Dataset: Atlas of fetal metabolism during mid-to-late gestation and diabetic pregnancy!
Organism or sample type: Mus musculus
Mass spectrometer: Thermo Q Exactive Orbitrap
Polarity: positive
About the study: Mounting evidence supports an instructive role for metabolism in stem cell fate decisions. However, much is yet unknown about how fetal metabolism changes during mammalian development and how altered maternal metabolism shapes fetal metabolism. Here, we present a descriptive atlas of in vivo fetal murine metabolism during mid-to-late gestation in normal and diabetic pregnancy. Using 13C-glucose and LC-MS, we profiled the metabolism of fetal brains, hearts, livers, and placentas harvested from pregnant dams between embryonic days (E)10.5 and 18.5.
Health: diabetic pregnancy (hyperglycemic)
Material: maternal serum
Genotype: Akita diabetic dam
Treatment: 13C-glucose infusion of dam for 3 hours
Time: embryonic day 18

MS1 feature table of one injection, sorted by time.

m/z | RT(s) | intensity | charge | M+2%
229.0810 | 188 | 2.4e4 | - | -
367.1698 | 188 | 1.9e4 | - | -
302.1586 | 188 | 1.5e4 | - | -
219.0176 | 191 | 2.2e5 | - | -
283.1025 | 191 | 1.5e5 | 1 | -
221.0145 | 191 | 7.2e4 | - | -
192.0648 | 191 | 5.6e4 | - | -
378.0697 | 191 | 4.3e4 | - | -
276.1795 | 191 | 3.5e4 | - | -
128.0703 | 191 | 3.3e4 | - | -
237.1952 | 191 | 2.4e4 | - | -
223.1069 | 194 | 2.9e5 | 1 | -
169.0602 | 194 | 1.8e5 | - | -
192.1515 | 194 | 8.7e4 | - | -
192.0863 | 194 | 7.3e4 | - | -
244.0361 | 194 | 4.7e4 | - | -
134.0808 | 194 | 3.5e4 | - | -
434.0366 | 194 | 1.9e4 | - | -
224.0909 | 197 | 2.1e5 | 1 | -
309.1431 | 197 | 1.2e5 | 1 | -
188.0699 | 197 | 9.0e4 | - | -
228.0620 | 197 | 8.6e4 | - | -
160.0751 | 197 | 5.9e4 | - | -
237.1224 | 197 | 4.4e4 | - | -
205.0851 | 197 | 2.4e4 | - | -
250.0440 | 197 | 2.3e4 | - | -
246.0727 | 197 | 1.8e4 | - | -
277.1982 | 197 | 1.4e4 | - | -
391.9588 | 200 | 1.9e4 | - | -
150.1120 | 204 | 4.9e4 | - | -
242.0991 | 204 | 2.6e4 | - | -
206.0484 | 204 | 1.8e4 | - | -
229.1173 | 204 | 1.8e4 | - | -
122.0268 | 204 | 1.8e4 | - | -
157.1218 | 204 | 1.2e4 | - | -
261.0277 | 207 | 8.9e4 | - | -
231.0831 | 207 | 4.1e4 | - | -
226.1275 | 207 | 4.0e4 | - | -
253.2628 | 207 | 3.5e4 | - | -
165.1130 | 207 | 2.7e4 | - | -
